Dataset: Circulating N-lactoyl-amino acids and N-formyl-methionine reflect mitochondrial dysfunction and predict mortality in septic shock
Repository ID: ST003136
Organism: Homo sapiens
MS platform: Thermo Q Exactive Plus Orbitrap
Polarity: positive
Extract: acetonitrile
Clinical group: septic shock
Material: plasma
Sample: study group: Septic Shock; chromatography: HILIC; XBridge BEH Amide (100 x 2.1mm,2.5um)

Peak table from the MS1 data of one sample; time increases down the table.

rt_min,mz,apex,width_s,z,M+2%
5.53,793.764,2.3e5,6,-,-
5.53,365.916,2.2e5,5,-,-
5.53,86.909,2.2e5,16,-,-
5.53,79.990,2.2e5,14,-,-
5.53,600.820,2.1e5,5,-,-
5.53,461.877,2.1e5,6,-,-
5.53,417.887,2.0e5,6,-,-
5.53,697.786,1.9e5,6,-,-
5.53,504.841,1.8e5,5,-,-
5.53,662.817,1.7e5,5,-,-
5.53,359.845,1.7e5,5,-,-
5.53,270.950,1.6e5,6,-,-
5.53,854.816,1.5e5,5,-,-
5.53,659.808,1.5e5,5,-,-
5.53,406.845,1.5e5,5,-,-
5.53,234.895,1.2e5,10,-,-
5.53,234.878,1.0e5,8,-,-
5.55,136.887,4.5e5,8,-,-
5.55,410.049,3.2e5,5,-,-
5.55,196.060,2.3e5,5,-,-
5.55,121.029,1.7e5,5,-,-
5.55,504.822,1.3e5,7,-,-
5.55,176.796,1.0e5,14,-,-
5.57,343.981,1.4e6,5,-,-
5.57,308.984,1.0e6,5,-,-
5.57,305.966,9.6e5,5,-,-
5.57,208.048,9.4e5,9,-,-
5.57,209.987,7.8e5,5,-,-
5.57,152.022,5.8e5,5,-,-
5.57,175.050,5.3e5,5,-,-
5.57,172.031,5.2e5,5,-,-
5.57,441.958,4.1e5,5,-,-
5.57,136.994,3.5e5,13,-,-
5.57,245.054,3.0e5,5,-,-
5.57,248.002,3.0e5,6,-,-
5.57,176.886,2.0e5,15,-,-
5.57,367.150,1.8e5,5,-,-
5.57,136.963,1.5e5,15,-,-
5.57,268.114,1.2e5,16,-,-
5.57,176.861,1.2e5,10,-,-
5.57,239.917,8.8e4,12,-,-
5.59,241.095,6.4e5,7,-,-
5.59,176.954,1.0e5,14,-,-
5.59,94.961,6.8e4,8,-,-
5.61,138.920,9.6e5,19,-,-
5.61,412.764,4.7e5,7,-,-
5.61,309.100,3.9e5,3,-,-
5.61,203.139,3.4e5,6,-,-
5.61,474.765,3.3e5,6,-,-
5.61,176.882,3.1e5,15,-,-
5.61,493.999,3.1e5,3,-,-
5.61,136.996,2.1e5,9,-,-
5.61,430.794,2.0e5,7,-,-
5.62,314.787,1.1e6,7,-,-
5.62,208.119,1.1e6,6,-,-
5.62,276.832,1.0e6,7,-,-
5.62,232.842,9.6e5,9,-,-
5.62,396.022,8.1e5,5,-,-
5.62,405.079,7.7e5,5,-,-
5.62,118.061,5.4e5,5,-,-
5.62,234.840,2.7e5,7,-,-
5.62,378.786,2.0e5,6,-,-
5.62,670.716,1.7e5,6,-,-
5.62,338.832,1.6e5,6,-,-
5.62,572.742,1.5e5,5,-,-
5.62,100.076,8.8e4,8,-,-
5.64,74.060,6.8e5,3,-,-
5.64,102.091,6.6e5,5,-,-
5.64,376.788,6.1e5,8,-,-
5.64,178.951,6.1e5,6,-,-
5.64,316.786,3.7e5,7,-,-
5.64,293.954,3.1e5,6,-,-
5.64,288.075,3.0e5,5,-,-
5.64,476.744,2.9e5,6,-,-
5.64,278.830,2.5e5,8,-,-
5.64,414.744,2.4e5,6,-,-
5.64,175.108,2.2e5,5,-,-
5.64,201.066,2.2e5,5,-,-
5.64,370.754,2.0e5,6,-,-
5.64,229.118,1.7e5,5,-,-
5.64,205.086,1.5e5,6,-,-
5.64,294.095,1.3e5,5,-,-
5.64,438.788,1.3e5,5,-,-
5.64,77.073,1.2e5,5,-,-
5.64,91.054,1.1e5,12,-,-
5.66,237.181,1.1e6,5,1,-
5.66,246.237,9.8e5,6,-,-
5.66,341.331,8.6e5,5,-,-
5.66,233.933,4.9e5,5,-,-
5.66,197.975,4.1e5,6,-,-
5.68,170.093,1.3e6,12,-,-
5.68,163.110,1.2e6,6,-,-
5.68,355.012,7.5e5,4,-,-
5.68,172.166,7.4e5,5,-,-
5.68,103.039,4.7e5,5,-,-
5.68,118.086,3.8e5,6,-,-
5.68,392.968,3.6e5,5,-,-
5.68,111.148,2.7e5,5,-,-
5.68,116.107,1.3e5,5,-,-
5.68,130.086,1.1e5,6,-,-
5.68,81.045,9.6e4,13,-,-
5.68,286.033,8.7e4,7,-,-
5.70,229.155,1.1e6,7,-,-
5.72,146.926,1.3e6,3,-,-
5.72,382.949,1.2e6,5,-,-
5.72,282.071,8.5e5,9,-,-
5.72,125.021,8.0e5,6,-,-
5.72,291.128,4.8e5,6,-,-
5.72,339.038,3.0e5,8,-,-
5.74,225.158,1.3e6,5,-,-
5.74,244.006,1.3e6,6,-,-
5.74,204.968,1.1e6,8,-,-
5.74,546.956,9.4e5,9,-,-
5.74,78.046,9.1e5,7,-,-
5.74,257.144,8.2e5,3,-,-
5.74,76.039,7.9e5,6,-,-
5.74,165.100,7.8e5,7,-,-
5.74,628.959,7.3e5,8,-,-
5.74,288.079,7.3e5,5,-,-
5.74,299.984,7.1e5,5,-,-
5.74,122.964,7.0e5,7,-,-
5.74,328.035,6.4e5,7,-,-
5.74,135.977,6.3e5,5,-,-
5.74,718.949,5.8e5,9,-,-
5.74,800.952,5.4e5,10,-,-
5.74,301.990,5.0e5,5,-,-
5.74,156.042,4.1e5,21,-,-
5.74,182.058,3.3e5,5,-,-
5.74,214.056,3.2e5,13,-,-
5.74,357.157,3.1e5,7,-,-
5.76,204.013,1.4e6,6,-,-
5.76,694.988,1.2e6,9,-,-
5.76,614.028,1.1e6,5,-,-
5.76,696.031,1.1e6,5,-,-
5.76,612.022,1.0e6,6,-,-
5.76,391.980,9.7e5,6,-,-
5.76,389.974,9.4e5,5,-,-
5.76,471.977,8.6e5,5,-,-
5.76,298.025,7.9e5,7,-,-
5.76,553.980,7.6e5,6,-,-
5.76,635.983,7.4e5,3,-,-
5.76,555.987,7.2e5,6,-,-
5.76,694.025,7.1e5,6,-,-
5.76,473.983,6.7e5,6,-,-
5.76,301.036,6.0e5,8,-,-
5.76,858.993,5.3e5,8,-,-
5.76,637.989,5.3e5,5,-,-
5.76,370.083,4.8e5,6,-,-
5.76,698.981,4.6e5,7,-,-
5.76,858.031,4.5e5,8,-,-
5.76,430.104,4.4e5,6,-,-
5.76,216.022,4.3e5,5,-,-
5.76,776.026,4.0e5,8,-,-
5.76,739.983,4.0e5,7,-,-
5.76,616.497,3.9e5,5,-,-
5.76,128.947,3.3e5,17,-,-
5.76,192.074,3.1e5,5,-,-
5.76,506.477,3.0e5,6,-,-
5.78,90.977,7.1e5,33,-,-
5.78,104.956,6.7e5,11,-,-
5.78,710.961,6.1e5,9,-,-
5.78,84.555,5.1e5,8,-,-
5.78,105.001,4.9e5,3,-,-
5.78,105.004,4.9e5,17,-,-
5.78,575.495,4.5e5,6,-,-
5.78,751.963,4.3e5,7,-,-
5.78,710.481,3.9e5,7,-,-
5.78,640.939,3.7e5,7,-,-
5.78,452.085,3.6e5,5,-,-
5.78,882.956,3.3e5,7,-,-
5.78,874.968,3.3e5,7,-,-
5.78,833.968,3.2e5,7,-,-
5.78,576.478,3.0e5,8,-,-
5.78,532.981,2.9e5,8,-,-
5.78,940.996,2.9e5,5,-,-
5.78,380.028,2.7e5,5,-,-
5.80,855.001,1.3e6,8,-,-
5.80,896.003,9.7e5,8,-,-
5.80,75.444,9.7e5,6,-,-
5.80,575.977,9.2e5,8,-,-
5.80,773.500,7.5e5,8,-,-
5.80,616.978,7.0e5,7,-,-
5.80,776.990,6.6e5,11,-,-
5.80,534.975,6.5e5,8,-,-
5.80,792.964,6.2e5,11,-,-
5.80,172.980,6.1e5,33,-,-
5.80,587.958,5.8e5,9,-,-
5.80,761.518,5.6e5,11,-,-
5.80,978.004,4.7e5,8,-,-
5.80,679.515,4.1e5,11,-,-
5.80,961.466,3.7e5,5,-,-
5.80,763.943,3.6e5,6,-,-
5.80,439.160,3.5e5,14,-,-
5.80,664.998,3.0e5,16,-,-
5.80,518.015,3.0e5,13,-,-
5.80,505.955,2.9e5,8,-,-
5.80,135.003,2.7e5,31,-,-
5.80,517.935,2.7e5,9,-,-
5.80,745.624,2.6e5,31,-,-
5.80,623.955,2.6e5,6,-,-
5.80,705.957,2.1e5,9,-,-
5.82,720.017,1.1e6,7,-,-
5.82,638.012,1.0e6,7,2,-
5.82,785.480,9.7e5,7,-,-
5.82,802.021,8.0e5,9,2,-
5.82,418.989,7.8e5,15,-,-
5.82,657.979,6.4e5,8,-,-
5.82,814.501,6.3e5,13,-,-
5.82,622.977,6.0e5,8,-,-
5.82,949.485,5.9e5,7,2,-
5.82,867.483,5.9e5,14,-,-
5.82,78.107,5.3e5,11,-,-
5.82,855.502,5.3e5,13,-,-
5.82,879.463,5.2e5,9,-,-
5.82,704.981,5.2e5,7,-,-
5.82,669.961,5.0e5,9,-,-
5.82,531.985,4.9e5,9,-,-
5.82,105.000,4.4e5,20,-,-
5.82,720.517,4.3e5,11,-,-
5.82,744.978,4.2e5,17,-,-
5.82,843.520,3.9e5,7,-,-
5.82,558.937,3.6e5,8,-,-
5.82,93.667,3.2e5,10,-,-
5.82,780.985,3.2e5,7,-,-
5.82,244.954,3.2e5,17,-,-
5.82,886.949,3.1e5,7,-,-
5.82,804.945,2.5e5,8,-,-
5.82,87.749,2.5e5,30,-,-
5.84,813.999,1.4e6,9,-,-
5.84,691.497,1.2e6,8,-,-
5.84,867.985,1.0e6,17,-,-
5.84,732.498,7.9e5,14,2,-
5.84,432.974,6.6e5,16,-,-
5.84,937.004,6.1e5,9,-,-
5.84,486.489,5.8e5,14,-,-
5.84,738.917,5.4e5,8,-,-
5.84,884.022,5.1e5,8,2,-
5.84,989.986,5.0e5,11,-,-
5.84,786.986,4.6e5,7,-,-
5.84,681.941,4.4e5,9,-,-
5.84,956.972,3.5e5,7,-,-
5.84,850.443,3.3e5,5,-,-
5.84,436.013,3.3e5,7,-,-
5.84,896.502,2.7e5,9,-,-
5.86,907.983,1.1e6,10,-,-
5.86,104.980,5.2e5,16,-,-
5.86,500.992,4.9e5,22,-,-
5.86,966.023,3.8e5,8,-,-
5.88,333.140,1.0e6,6,-,-
5.88,488.010,6.9e5,6,-,-
5.88,186.909,3.9e5,11,-,-
5.88,268.948,3.9e5,18,-,-
5.89,523.098,1.3e6,5,-,-
5.89,789.023,1.3e6,6,-,-
5.89,847.065,1.3e6,6,-,-
5.89,459.031,1.2e6,6,-,-
5.89,622.996,1.2e6,6,-,-
5.89,605.101,1.2e6,6,-,-
5.89,207.014,1.2e6,6,-,-
5.89,687.104,1.2e6,5,-,-
5.89,652.016,9.4e5,7,-,-
5.89,663.996,9.0e5,6,-,-
5.89,377.029,8.7e5,6,-,-
5.89,371.020,8.1e5,6,-,-
5.89,593.973,7.7e5,6,-,-
5.89,734.018,7.6e5,6,-,-
5.89,105.028,7.2e5,17,-,-
5.89,929.067,6.9e5,6,-,-
5.89,634.975,6.5e5,7,-,-
5.89,716.978,5.9e5,5,-,-
5.89,798.981,5.2e5,6,-,-
5.89,400.989,5.0e5,5,-,-
5.89,269.147,4.9e5,10,-,-
5.89,757.980,4.9e5,7,-,-
5.89,511.970,4.8e5,6,-,-
5.89,458.988,3.9e5,5,-,-
5.89,289.018,3.7e5,6,-,-
5.89,187.082,3.7e5,9,-,-
5.91,269.018,1.2e6,32,-,-
5.91,581.993,1.1e6,7,1,-
5.91,499.990,9.6e5,8,-,-
5.91,871.027,9.4e5,6,-,-
5.91,693.017,9.2e5,5,-,-
5.91,746.000,9.2e5,5,-,-
5.91,253.015,8.8e5,7,-,-
5.91,187.007,7.9e5,33,-,-
5.91,675.976,7.8e5,6,-,-
5.91,128.949,7.2e5,15,-,-
5.91,603.035,7.0e5,5,-,-
5.91,336.986,6.9e5,32,-,-
5.91,570.514,5.6e5,5,-,-
5.91,552.972,4.8e5,7,-,-
5.91,535.027,4.2e5,5,-,-
5.91,693.518,3.7e5,6,-,-
5.91,482.992,3.3e5,5,-,-
5.91,439.029,2.9e5,6,-,-
5.91,187.015,1.9e5,15,-,-
5.93,528.053,4.3e5,8,-,-
5.93,610.056,3.2e5,9,-,-
5.93,523.951,2.9e5,6,-,-
5.93,268.936,2.7e5,16,-,-
5.93,186.977,2.3e5,13,-,-
5.95,282.044,1.0e6,7,-,-
5.95,364.047,9.6e5,8,-,-
5.95,645.042,5.7e5,5,-,-
5.95,251.983,3.7e5,30,-,-
5.95,555.000,3.6e5,28,-,-
5.95,304.026,3.0e5,5,-,-
5.95,521.983,2.0e5,6,-,-
5.97,314.020,1.1e6,6,-,-
5.97,340.991,9.7e5,6,-,-
5.97,399.033,9.6e5,6,-,-
5.97,481.036,7.8e5,6,-,-
5.97,563.039,7.4e5,6,-,-
5.97,257.009,5.4e5,6,-,-
5.97,232.017,5.0e5,6,-,-
5.97,422.994,4.5e5,5,-,-
5.97,106.050,4.1e5,6,-,-
5.97,105.030,3.9e5,14,-,-
5.97,587.958,3.1e5,7,-,-
5.97,587.001,2.8e5,8,-,-
5.97,152.021,2.5e5,6,-,-
5.99,133.061,1.1e6,7,-,-
5.99,341.031,1.0e6,8,-,-
5.99,423.034,5.0e5,8,-,-
5.99,505.036,4.7e5,7,-,-
5.99,504.998,3.5e5,6,-,-
5.99,396.023,3.3e5,5,-,-
5.99,337.981,3.0e5,7,-,-
5.99,415.959,2.9e5,21,-,-
5.99,446.995,2.8e5,5,-,-
5.99,241.154,2.4e5,6,-,-
5.99,391.997,2.3e5,16,-,-
5.99,534.410,2.0e5,7,-,-
5.99,722.943,1.8e5,8,-,-
6.01,155.043,1.3e6,7,-,-
6.01,259.028,9.3e5,8,-,-
6.01,332.106,5.2e5,5,-,-
6.01,526.102,4.4e5,5,-,-
6.01,587.040,3.5e5,7,-,-
6.01,281.009,3.4e5,7,-,-
6.01,517.935,2.3e5,15,-,-
6.03,109.026,5.8e5,5,-,-
6.03,414.109,5.1e5,5,-,-
6.03,296.918,2.9e5,11,-,-
6.03,128.970,2.0e5,21,-,-
6.05,261.046,9.8e5,3,-,-
6.05,239.064,8.0e5,3,-,-
6.05,239.014,5.4e5,7,-,-
6.05,481.429,4.8e5,13,-,-
6.05,510.952,3.0e5,16,-,-
6.05,340.882,2.9e5,7,-,-
6.05,266.923,2.6e5,11,-,-
6.05,493.897,2.1e5,11,-,-
6.05,459.948,2.0e5,21,-,-
6.05,308.990,1.8e5,7,-,-
6.05,211.960,1.7e5,9,-,-
6.07,656.914,1.2e6,17,-,-
6.07,750.897,8.5e5,18,-,-
6.07,460.924,5.5e5,18,-,-
6.07,604.433,4.9e5,16,-,-
6.07,862.422,3.7e5,10,-,-
6.07,598.872,3.6e5,7,-,-
6.07,844.880,2.8e5,11,-,-
6.07,639.873,2.8e5,10,-,-
6.07,792.400,2.3e5,14,-,-
6.07,692.856,2.3e5,8,-,-
6.07,938.865,2.1e5,7,-,-
6.07,651.853,1.8e5,10,-,-
6.09,586.891,1.1e6,20,-,-
6.09,274.911,1.0e6,10,-,-
6.09,253.999,6.8e5,6,-,-
6.09,602.922,6.5e5,20,-,-
6.09,624.930,5.5e5,17,-,-
6.09,791.899,5.2e5,8,-,-
6.09,439.925,5.2e5,23,-,-
6.09,378.012,4.9e5,5,-,-
6.09,657.415,3.5e5,18,-,-
6.09,186.909,3.3e5,21,-,-
6.09,730.893,2.9e5,16,-,-
6.09,557.871,2.4e5,8,-,-
6.09,833.402,2.4e5,20,-,-
6.09,721.876,2.4e5,9,-,-
6.09,680.874,2.1e5,10,-,-
6.09,733.856,2.0e5,7,-,-
6.09,410.904,1.8e5,7,-,-
6.10,176.103,1.3e6,5,-,-
6.10,296.009,1.2e6,5,-,-
6.10,668.894,9.3e5,21,-,-
6.10,615.912,9.2e5,17,-,-
6.10,520.920,8.5e5,18,-,-
6.10,574.911,7.9e5,18,2,-
6.10,548.079,6.7e5,5,-,-
6.10,159.077,5.9e5,5,-,-
6.10,709.896,5.9e5,18,-,-
6.10,627.892,5.8e5,11,-,-
6.10,545.889,5.4e5,8,-,-
6.10,728.914,5.0e5,21,-,-
6.10,170.092,4.6e5,6,-,-
6.10,333.956,4.1e5,28,-,-
